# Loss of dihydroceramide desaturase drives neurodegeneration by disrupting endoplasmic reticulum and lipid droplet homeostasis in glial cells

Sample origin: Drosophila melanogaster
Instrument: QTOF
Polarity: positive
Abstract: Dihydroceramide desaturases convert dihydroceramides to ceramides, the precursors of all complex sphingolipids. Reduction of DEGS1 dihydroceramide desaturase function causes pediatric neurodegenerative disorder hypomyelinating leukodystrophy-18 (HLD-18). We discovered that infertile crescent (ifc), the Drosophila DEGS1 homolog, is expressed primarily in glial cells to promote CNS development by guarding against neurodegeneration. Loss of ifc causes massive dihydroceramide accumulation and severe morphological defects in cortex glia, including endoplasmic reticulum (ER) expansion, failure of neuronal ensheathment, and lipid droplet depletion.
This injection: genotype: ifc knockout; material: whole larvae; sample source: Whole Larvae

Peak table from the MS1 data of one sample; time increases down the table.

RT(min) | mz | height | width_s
17.41 | 790.608 | 1.5e3 | 5
17.42 | 800.616 | 1.0e4 | 6
17.42 | 834.598 | 2.3e3 | 9
17.42 | 605.457 | 1.5e3 | 6
17.43 | 285.243 | 1.0e4 | 5
17.43 | 626.574 | 2.8e3 | 6
17.43 | 916.482 | 1.5e3 | 9
17.43 | 808.495 | 1.5e3 | 7
17.43 | 640.588 | 8.5e3 | 6
17.43 | 796.582 | 8.1e3 | 9
17.43 | 612.556 | 2.4e3 | 6
17.43 | 764.510 | 2.3e3 | 9
17.43 | 1122.269 | 1.7e3 | 6
17.43 | 738.585 | 1.6e3 | 9
17.43 | 1132.761 | 1.5e3 | 6
17.44 | 539.467 | 4.4e3 | 6
17.44 | 598.539 | 1.9e3 | 7
17.45 | 1480.531 | 2.6e3 | 5
17.45 | 651.567 | 1.5e3 | 18
17.45 | 1491.525 | 1.5e3 | 5
17.46 | 805.643 | 9.7e3 | 6
17.46 | 1458.049 | 9.0e3 | 4
17.46 | 830.489 | 3.4e3 | 9
17.46 | 1458.551 | 2.3e3 | 5
17.47 | 1480.031 | 4.7e3 | 5
17.47 | 1469.039 | 1.6e3 | 5
17.48 | 696.650 | 3.7e3 | 8
17.48 | 596.489 | 2.9e3 | 6
17.48 | 778.476 | 2.4e3 | 8
17.48 | 526.519 | 2.3e3 | 9
17.48 | 791.624 | 1.9e3 | 7
17.48 | 1121.267 | 1.7e3 | 6
17.48 | 1481.535 | 1.6e3 | 4
17.48 | 824.472 | 1.5e3 | 8
17.48 | 1502.015 | 2.7e3 | 6
17.48 | 802.490 | 1.6e3 | 8
17.49 | 763.506 | 8.7e3 | 9
17.49 | 831.492 | 1.6e3 | 9
17.50 | 847.479 | 1.5e3 | 10
17.53 | 1506.047 | 1.6e3 | 4
17.53 | 1462.082 | 2.4e3 | 5
17.53 | 1484.063 | 1.9e3 | 5
17.54 | 420.321 | 1.7e3 | 22
17.54 | 559.478 | 1.5e3 | 5
17.56 | 624.555 | 2.0e3 | 7
17.56 | 610.525 | 1.6e3 | 9
17.57 | 556.526 | 7.1e3 | 5
17.57 | 1109.701 | 1.6e3 | 6
17.58 | 831.658 | 9.1e3 | 6
17.58 | 565.482 | 4.6e3 | 6
17.58 | 652.586 | 4.1e3 | 8
17.58 | 1151.939 | 2.7e3 | 7
17.58 | 638.574 | 2.7e3 | 10
17.58 | 579.518 | 2.2e3 | 10
17.58 | 631.473 | 1.5e3 | 7
17.58 | 603.535 | 9.5e3 | 6
17.58 | 1510.582 | 2.3e3 | 4
17.58 | 1554.044 | 1.6e3 | 7
17.59 | 1488.098 | 8.0e3 | 5
17.59 | 1510.080 | 6.0e3 | 5
17.59 | 1532.062 | 3.5e3 | 5
17.59 | 516.426 | 2.5e3 | 16
17.59 | 1532.564 | 1.8e3 | 5
17.59 | 149.023 | 1.4e3 | 13
17.60 | 802.615 | 2.5e3 | 14
17.60 | 1521.069 | 1.5e3 | 5
17.60 | 828.506 | 1.4e3 | 8
17.60 | 834.510 | 1.4e3 | 8
17.61 | 847.680 | 2.5e3 | 7
17.61 | 816.575 | 2.4e3 | 6
17.61 | 625.586 | 1.7e3 | 18
17.61 | 812.535 | 1.6e3 | 8
17.61 | 817.640 | 1.5e3 | 9
17.62 | 939.821 | 6.8e3 | 5
17.62 | 804.491 | 2.8e3 | 8
17.63 | 856.505 | 3.9e3 | 10
17.63 | 397.380 | 1.8e3 | 11
17.63 | 850.488 | 1.4e3 | 9
17.63 | 768.593 | 6.3e3 | 4
17.63 | 609.520 | 3.4e3 | 9
17.63 | 765.555 | 3.3e3 | 7
17.63 | 942.498 | 1.4e3 | 10
17.64 | 822.598 | 1.7e3 | 11
17.64 | 924.492 | 1.6e3 | 12
17.64 | 873.494 | 1.4e3 | 15
17.65 | 961.804 | 5.8e3 | 6
17.65 | 983.860 | 1.9e3 | 5
17.65 | 490.337 | 1.5e3 | 25
17.66 | 997.875 | 1.8e3 | 4
17.66 | 337.274 | 1.7e3 | 6
17.66 | 504.353 | 1.7e3 | 32
17.67 | 549.449 | 2.9e3 | 7
17.67 | 605.315 | 2.1e3 | 6
17.67 | 638.607 | 1.5e3 | 19
17.70 | 801.619 | 5.3e3 | 12
17.72 | 998.288 | 4.1e3 | 5
17.73 | 800.616 | 9.2e3 | 12
17.73 | 577.430 | 4.0e3 | 8
17.73 | 746.610 | 1.7e3 | 7
17.75 | 728.559 | 3.1e3 | 6
